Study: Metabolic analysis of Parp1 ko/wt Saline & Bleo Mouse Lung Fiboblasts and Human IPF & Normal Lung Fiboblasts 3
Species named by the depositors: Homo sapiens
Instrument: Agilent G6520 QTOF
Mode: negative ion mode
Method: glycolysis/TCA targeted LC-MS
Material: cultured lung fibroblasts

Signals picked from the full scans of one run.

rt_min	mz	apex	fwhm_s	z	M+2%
14.43	189.989	2.8e3	14	1	35
14.45	132.029	2.5e4	17	1	-
14.51	301.065	4.0e3	12	1	-
14.56	225.985	3.6e3	29	-	-
14.60	720.057	3.3e3	17	1	38
14.61	204.004	1.3e4	25	-	-
14.63	316.083	3.4e3	16	-	-
14.63	102.056	3.3e3	19	-	-
14.65	540.052	1.5e4	18	1	-
14.65	662.100	6.3e3	18	1	-
14.65	157.122	2.0e3	352	-	-
14.66	206.001	4.6e3	25	-	-
14.68	146.045	3.0e5	18	1	1
14.68	128.035	3.3e4	19	1	2
14.68	315.080	2.8e4	12	-	-
14.68	168.027	1.6e4	22	1	-
14.68	337.061	8.1e3	16	-	-
14.70	315.079	2.6e4	17	-	-
14.70	331.054	2.8e3	14	-	-
14.70	831.135	1.9e3	14	-	-
14.70	228.047	1.9e3	17	-	-
14.71	359.044	3.9e3	19	1	-
14.71	353.034	1.8e3	15	-	-
15.05	232.922	2.3e3	13	-	-
15.11	903.459	4.8e3	20	2	-
15.13	242.079	5.5e3	21	1	-
15.15	168.041	1.2e4	20	-	-
15.16	904.464	2.6e3	24	-	-
15.18	218.034	4.3e3	18	-	-
15.51	247.040	6.5e3	88	-	-
15.60	249.035	3.2e3	87	-	-
15.60	959.992	2.1e3	8	-	-
15.73	140.011	3.2e4	15	-	-
15.73	197.970	3.5e3	15	-	-
15.73	247.086	2.3e3	6	-	-
15.75	288.119	1.9e4	13	1	-
15.75	78.959	4.6e3	15	-	-
15.75	289.120	2.5e3	10	-	-
15.75	217.990	2.2e3	15	-	-
15.75	343.090	2.0e3	12	-	-
15.80	274.103	4.1e3	13	-	-
15.81	260.089	2.4e3	6	-	-
15.83	326.095	2.3e3	11	-	-
15.85	304.114	2.5e4	13	1	-
15.86	260.087	3.3e3	12	-	-
16.05	208.934	5.1e3	70	1	-
16.11	210.931	2.3e3	68	-	-
16.13	286.911	3.0e3	65	1	47
16.15	960.000	2.4e3	14	1	-
16.18	232.923	4.5e3	31	-	-
16.38	306.076	2.6e5	18	1	6
16.38	328.057	1.7e4	21	1	-
16.38	272.088	1.1e4	18	-	-
16.38	344.031	7.5e3	21	-	-
16.38	635.140	5.2e3	13	1	20
16.40	143.046	2.4e3	19	-	-
16.41	651.113	2.0e3	14	1	28
16.65	210.931	2.0e3	34	-	-
16.76	328.114	6.4e4	13	1	3
16.76	526.163	1.8e4	15	1	11
16.76	217.082	4.3e3	13	-	-
16.76	399.044	2.9e3	14	-	-
16.78	203.068	1.9e3	14	-	-
16.81	305.098	4.6e3	12	-	-
16.81	303.084	2.9e3	14	-	-
16.81	959.989	2.0e3	55	-	-
16.85	189.053	2.9e3	15	-	-
16.86	256.236	2.0e3	107	-	-
16.88	231.064	4.8e3	12	-	-
16.88	188.056	4.6e3	10	-	-
16.88	261.070	3.5e3	8	1	-
16.88	210.028	3.4e3	15	-	-
16.88	218.066	3.3e3	9	-	-
16.88	333.090	1.9e3	15	-	-
16.90	229.134	5.5e3	14	-	-
16.91	174.041	5.0e3	10	-	-
16.93	307.111	3.1e4	13	1	12
16.95	211.003	3.0e3	17	-	-
16.95	290.042	2.2e3	15	-	-
16.95	161.045	2.0e3	8	-	-
16.96	289.101	5.9e3	15	1	-
17.01	613.138	3.1e3	15	-	-
17.01	147.029	2.5e3	14	-	-
17.01	187.096	2.1e3	13	-	-
17.06	71.014	3.8e3	14	-	-
17.06	117.018	2.7e3	13	-	-
17.08	115.003	1.8e4	15	-	-
17.10	133.014	8.2e4	15	1	1
17.10	275.020	3.0e3	7	-	-
17.18	286.969	2.3e3	10	-	-
17.20	171.006	9.7e3	14	1	-
17.21	96.968	8.3e3	20	-	-
17.23	229.011	3.3e4	15	1	3
17.23	236.987	5.0e3	22	-	-
17.25	138.977	4.4e3	15	-	-
17.25	401.023	2.0e3	11	-	-
17.26	265.041	2.2e4	15	-	-
17.26	459.029	3.3e3	11	-	-
17.26	495.059	2.3e3	12	-	-
17.28	353.047	4.8e4	15	1	8
17.28	489.039	2.8e3	12	-	-
17.28	306.988	2.2e3	16	-	-
17.28	525.069	1.8e3	13	-	-
17.30	289.031	6.8e3	16	1	-
17.31	259.021	3.1e4	17	1	-
17.31	785.979	2.9e3	5	-	-
17.31	959.997	2.6e3	8	1	-
17.33	326.977	6.6e3	10	-	-
17.33	363.010	3.5e3	7	-	-
17.35	174.940	3.1e3	10	-	-
17.36	356.988	5.3e3	9	-	-
17.40	606.072	3.1e4	14	1	6
17.41	784.148	2.3e3	16	1	-
17.43	322.043	1.3e4	13	-	-
17.43	644.029	2.0e3	16	-	-
17.43	628.055	1.8e3	16	-	-
17.45	288.950	2.6e3	10	-	-
17.45	305.040	2.1e3	19	-	-
17.46	565.045	3.2e4	13	1	5
17.46	664.114	4.1e3	12	1	-
17.46	587.027	2.6e3	14	-	-
17.46	168.989	2.0e3	20	-	-
17.48	603.001	3.1e3	13	1	-
17.51	444.021	3.0e3	10	-	-
17.51	425.078	2.7e3	15	-	-
17.53	333.090	4.6e3	13	1	-
17.56	255.113	4.7e3	14	-	-
17.58	424.031	2.4e3	16	-	-
17.60	346.055	1.0e5	15	1	-
17.61	693.117	5.8e3	11	1	6
17.61	404.013	3.5e3	15	1	54
17.63	419.987	3.9e3	15	-	-
17.63	217.002	3.9e3	202	-	-
17.65	670.090	4.7e3	12	1	7
17.65	121.029	3.1e3	14	-	-
17.65	247.041	2.7e3	24	-	-
17.65	384.010	2.0e3	13	-	-
17.66	165.019	3.0e3	13	-	-
17.66	401.004	2.4e3	20	1	-
17.66	396.959	2.0e3	13	-	-
17.68	380.987	1.9e3	14	-	-
17.70	323.028	5.6e4	15	1	3
17.75	444.029	3.3e3	19	-	-
17.75	421.002	3.0e3	15	-	-
17.88	312.891	2.0e3	13	1	64
17.90	174.946	1.4e4	19	-	-
17.90	176.940	2.8e3	8	-	-
17.90	194.944	2.3e3	13	-	-
17.91	234.912	3.6e3	14	1	-
17.91	232.907	3.4e3	7	-	-
17.91	216.927	2.4e3	14	-	-
17.91	252.924	2.0e3	11	-	-
17.91	168.989	1.9e3	23	-	-
17.95	96.969	3.3e3	17	-	-
17.95	176.937	2.7e3	15	-	-
18.10	232.923	4.3e3	68	-	-
18.11	132.867	2.4e3	20	-	-
18.11	210.931	2.3e3	13	-	-
18.11	286.911	2.2e3	72	-	-
18.28	194.906	4.2e3	18	-	-
18.30	132.866	2.3e3	4	-	-
18.31	611.142	6.9e3	15	-	-
18.33	134.893	1.1e4	18	1	42
18.36	612.145	1.9e3	14	-	-
18.38	649.098	1.8e3	15	1	19
18.50	362.049	2.1e4	14	-	-
18.55	363.051	2.6e3	16	1	-
18.56	346.122	1.8e3	18	-	-
18.60	457.156	2.2e4	15	1	6
18.61	134.864	3.4e3	57	-	-
18.63	132.867	2.9e3	61	-	-
18.63	174.951	1.9e3	57	-	-
18.68	261.069	2.5e3	10	-	-
18.73	249.035	2.6e3	63	-	-
18.80	248.037	2.1e3	15	-	-
18.88	347.038	1.5e4	14	1	4
18.91	343.071	3.1e3	21	-	-
18.93	247.041	5.1e3	68	-	-
18.93	384.994	2.3e3	15	-	-
18.96	208.934	4.7e3	69	-	-
19.01	312.971	2.2e3	14	-	-
19.06	275.016	7.2e3	16	-	-
19.06	959.989	2.9e3	20	-	-
19.06	210.928	2.5e3	34	-	-
19.21	301.013	2.3e3	22	-	-
19.26	742.066	2.5e3	15	1	-
19.28	191.019	9.0e4	19	1	2
19.28	116.025	7.2e3	19	-	-
19.28	294.992	3.7e3	23	1	-
19.28	196.036	1.9e3	18	-	-
19.30	197.039	6.1e4	18	-	-
19.30	111.008	4.6e3	20	-	-
19.40	579.024	8.9e3	15	-	-
19.40	184.984	6.8e3	16	1	-
19.40	616.979	2.8e3	15	1	-
19.41	222.940	2.1e3	16	-	-
19.46	129.018	3.4e3	21	-	-
19.46	173.005	3.3e3	22	-	-
19.46	580.026	1.9e3	12	-	-
19.63	402.009	6.1e3	15	-	-
19.66	249.033	2.3e3	14	-	-
19.83	249.036	2.3e3	38	-	-
20.03	426.020	5.7e4	16	1	4
20.03	402.993	1.3e4	16	1	-
20.03	440.949	3.1e3	17	-	-
20.03	448.002	2.6e3	17	1	-
20.05	463.976	1.0e4	17	1	13
20.05	441.037	5.1e3	18	-	-
20.05	156.989	1.9e3	194	-	-
20.06	537.908	2.1e3	17	-	-
20.11	440.129	3.3e3	19	-	-
20.16	959.996	3.0e3	10	-	-
20.36	258.921	1.8e3	10	-	-
20.43	368.998	2.8e3	17	-	-
20.51	450.875	1.7e3	17	-	-
20.53	360.968	3.3e3	16	1	-
20.55	338.988	3.8e4	18	1	3
20.55	376.943	1.3e4	16	1	11
20.55	360.971	3.0e3	12	1	-
20.60	210.928	2.9e3	70	-	-
20.75	959.995	2.6e3	5	-	-
20.85	442.015	1.1e4	18	1	6
20.90	479.970	2.3e3	16	-	-
21.01	217.001	4.2e3	10	-	-
21.15	371.537	2.2e3	20	-	-
21.23	426.020	2.2e3	25	-	-
21.38	174.954	1.9e3	88	-	-
21.51	959.989	2.3e3	5	-	-
21.55	481.974	4.4e3	18	-	-
21.56	249.036	2.5e3	354	-	-
21.86	482.959	1.1e4	18	1	5
21.86	520.915	3.2e3	20	-	-
21.91	402.993	3.2e3	18	-	-
22.03	505.986	4.8e4	19	-	-
22.03	543.942	1.3e4	20	1	13
22.03	426.020	8.7e3	21	1	-
22.03	174.953	2.3e3	34	-	-
22.03	507.991	1.9e3	20	1	-
22.05	581.903	2.2e3	22	-	-
22.06	527.968	2.9e3	20	1	-
22.06	306.074	2.0e3	36	-	-
22.10	506.988	6.6e3	19	-	-
22.60	286.911	3.4e3	172	1	-
22.75	330.915	2.1e3	100	-	-
22.78	336.897	2.0e3	90	-	-
22.85	442.014	2.2e3	20	-	-
22.85	312.907	1.9e3	46	-	-
22.90	521.981	7.5e3	20	1	-
22.95	559.936	2.0e3	21	-	-
23.05	959.994	2.5e3	8	-	-
23.25	330.917	2.1e3	25	-	-
23.63	174.954	2.6e3	120	-	-
23.81	959.998	3.9e3	12	1	-
23.81	785.976	1.9e3	7	-	-
23.83	210.929	4.0e3	352	-	-
24.26	330.916	2.6e3	187	-	-
24.40	959.983	1.8e3	10	-	-
24.43	312.907	2.2e3	161	-	-
24.45	785.980	2.9e3	6	-	-
24.55	959.998	4.0e3	8	1	-
24.55	1062.017	3.2e3	440	-	-
24.58	136.936	2.9e3	345	-	-
24.65	258.920	4.4e3	275	-	-
24.98	173.957	2.7e3	259	-	-
25.03	286.911	3.1e3	229	-	-
25.18	336.897	2.4e3	228	-	-
25.25	959.992	2.6e3	27	-	-
25.25	807.988	2.2e3	8	-	-
25.40	217.002	3.2e3	55	-	-
25.80	292.890	1.9e3	62	-	-
26.00	232.924	6.4e3	445	-	-
26.10	312.908	2.0e3	19	-	-
26.15	959.995	3.4e3	4	-	-
26.15	785.975	2.9e3	7	-	-
26.16	208.934	8.4e3	406	-	-
26.20	312.905	2.4e3	18	-	-
26.31	174.955	2.7e3	192	-	-
26.78	172.957	2.2e4	396	-	-
26.80	154.946	1.1e4	357	-	-
26.80	173.957	2.9e3	109	-	-
27.08	235.180	2.3e3	117	-	-
27.18	256.236	4.3e3	240	1	-
27.20	311.168	6.8e3	111	1	11
28.00	959.993	2.1e3	46	-	-
28.70	285.099	2.4e3	122	1	-
28.75	959.981	1.9e3	70	-	-
29.78	959.980	3.8e3	36	-	-
29.78	785.980	2.1e3	5	-	-
30.21	210.933	2.0e3	8	-	-
30.30	1040.037	6.9e4	4	1	-
30.30	806.987	2.1e4	4	1	-
30.30	706.993	3.2e3	8	-	-
30.30	581.957	2.7e3	8	-	-
30.30	151.054	2.3e3	5	-	-
30.31	136.891	2.0e3	160	-	-
30.36	785.977	5.2e3	10	-	-
30.36	151.054	3.2e3	4	-	-
30.36	935.965	2.1e3	15	-	-
30.50	285.100	2.8e3	162	-	-
30.53	193.053	2.1e3	111	-	-
30.83	232.922	1.9e3	11	1	-
30.90	232.924	1.9e3	59	-	-
31.01	959.976	2.3e3	103	1	-
31.26	210.931	2.3e3	78	-	-
31.48	256.234	1.9e3	8	-	-
31.63	311.168	2.0e3	117	-	-
31.83	285.098	2.4e3	16	-	-
32.48	728.995	1.9e3	62	-	-
32.50	1040.037	4.9e4	7	1	-
32.50	151.054	2.6e3	7	-	-
32.50	935.962	2.1e3	7	-	-
32.51	785.976	2.3e3	5	-	-
33.26	805.984	1.4e5	9	-	-
33.26	896.016	8.9e3	8	1	-
33.26	785.978	4.9e3	4	1	-
33.26	581.956	3.9e3	15	-	-
33.26	935.962	2.0e3	6	-	-
33.34	171.137	1.8e3	230	-	-
33.53	210.931	1.9e3	143	-	-
34.03	256.236	2.6e3	110	-	-
